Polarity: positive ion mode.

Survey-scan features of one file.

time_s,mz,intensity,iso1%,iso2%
42,614.879,4.3e1,-,-
42,496.912,3.7e1,-,-
42,123.044,3.3e1,-,-
42,483.860,3.3e1,-,-
42,133.002,2.9e1,-,-
42,680.833,2.2e1,-,-
42,354.943,1.4e1,-,-
42,107.957,8.3e0,-,-
43,441.884,5.6e1,-,-
43,100.027,5.3e1,-,-
43,386.926,4.9e1,-,-
43,445.841,4.5e1,-,-
43,701.803,4.4e1,-,-
43,170.070,4.2e1,-,-
43,611.894,4.2e1,-,-
43,528.890,3.8e1,-,-
43,443.880,3.5e1,-,-
43,442.883,3.4e1,-,-
43,116.990,3.0e1,-,-
43,584.895,2.9e1,-,-
43,757.843,2.3e1,-,-
43,110.266,2.0e1,-,-
43,147.057,1.8e1,-,-
43,727.862,1.7e1,-,-
43,726.877,1.5e1,-,-
43,102.024,1.2e1,-,-
43,172.070,8.1e0,-,-
43,555.869,5.4e1,-,-
43,263.939,3.4e1,-,-
43,301.899,3.3e1,-,-
43,115.992,3.1e1,-,-
43,497.911,3.0e1,-,-
43,245.025,2.6e1,-,-
43,367.881,2.5e1,-,-
43,152.041,2.5e1,-,-
43,127.027,2.5e1,-,-
43,131.041,2.3e1,-,-
43,153.037,2.1e1,-,-
43,784.836,1.8e1,-,-
43,711.807,1.4e1,-,-
43,399.828,1.1e1,-,-
44,482.860,2.9e1,-,-
44,101.030,1.5e1,-,-
47,1049.514,6.3e1,-,-
47,1284.405,4.8e1,-,-
47,1124.461,6.4e1,-,-
47,1290.392,5.6e1,-,-
47,1044.487,5.4e1,-,-
47,1093.459,5.2e1,-,-
48,1554.261,4.3e1,-,-
49,448.764,5.6e1,-,-
50,131.057,4.4e1,-,-
51,149.068,6.4e1,-,-
51,120.069,4.6e1,-,-
52,285.015,3.4e1,-,-
52,423.949,2.0e1,-,-
52,176.101,1.7e1,-,-
52,252.980,2.2e1,-,-
53,177.061,2.0e1,-,-
53,650.907,8.1e0,-,-
53,564.224,5.2e1,-,-
53,203.055,2.9e1,-,-
55,139.042,4.7e1,-,-
56,1209.373,6.4e1,-,-
56,868.269,5.9e1,-,-
56,1227.381,5.2e1,-,-
56,115.042,4.5e1,-,-
56,253.072,4.2e1,-,-
56,462.185,3.4e1,-,-
56,189.043,3.1e1,-,-
57,900.213,5.0e1,-,-
57,852.251,4.8e1,-,-
57,307.109,4.6e1,-,-
57,883.759,4.1e1,-,-
57,128.046,3.3e1,-,-
57,136.065,5.7e1,-,-
57,441.108,5.6e1,-,-
57,514.129,5.2e1,-,-
57,1054.815,3.5e1,-,-
57,1038.854,2.5e1,-,-
57,112.052,2.5e1,-,-
57,308.097,1.7e1,-,-
57,868.804,1.6e1,-,-
58,448.173,5.8e1,-,-
58,542.140,4.1e1,-,-
58,265.023,3.9e1,-,-
58,1080.281,3.6e1,-,-
58,475.178,3.3e1,-,-
58,261.040,6.4e1,-,-
58,525.670,3.7e1,-,-
58,146.091,2.0e1,-,-
58,120.064,1.2e1,-,-
59,134.048,5.9e1,-,-
59,837.146,5.4e1,-,-
59,1543.362,4.3e1,-,-
59,777.139,3.0e1,-,-
59,414.059,2.9e1,-,-
59,553.055,2.4e1,-,-
59,106.050,1.8e1,-,-
59,1140.245,1.8e1,-,-
